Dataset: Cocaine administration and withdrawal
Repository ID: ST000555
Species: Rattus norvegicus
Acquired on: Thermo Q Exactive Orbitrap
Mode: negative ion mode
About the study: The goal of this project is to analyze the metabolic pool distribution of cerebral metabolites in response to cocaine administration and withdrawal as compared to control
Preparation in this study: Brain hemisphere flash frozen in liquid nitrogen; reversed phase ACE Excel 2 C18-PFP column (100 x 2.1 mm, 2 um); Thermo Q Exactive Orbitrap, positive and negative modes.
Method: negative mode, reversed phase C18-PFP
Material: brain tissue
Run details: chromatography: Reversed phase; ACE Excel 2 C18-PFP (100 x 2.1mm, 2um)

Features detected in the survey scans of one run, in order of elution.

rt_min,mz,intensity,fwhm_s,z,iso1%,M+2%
6.12,536.5,3.8e5,11,1,40,-
6.12,716.5,1.7e5,12,-,-,-
6.12,819.6,5.4e4,3,-,-,-
6.14,409.4,1.4e5,4,1,26,8
6.14,926.7,4.1e4,4,-,-,-
6.15,925.2,2.9e5,4,1,33,-
6.15,936.1,6.2e4,5,1,33,-
6.16,907.4,5.1e4,2,-,-,-
6.17,895.2,1.9e5,11,-,-,-
6.17,800.1,6.4e4,13,1,45,-
6.17,908.1,1.6e5,12,1,47,-
6.17,893.5,4.5e4,5,-,-,-
6.17,864.6,4.5e4,5,-,-,-
6.18,792.1,4.1e4,8,-,-,-
6.19,896.2,6.6e4,11,-,-,-
6.20,977.9,5.2e4,13,1,86,-
6.21,863.7,1.4e5,5,-,-,-
6.22,894.2,3.7e5,11,-,-,-
6.23,893.6,6.8e4,2,-,-,-
6.27,400.9,4.3e4,5,-,-,-
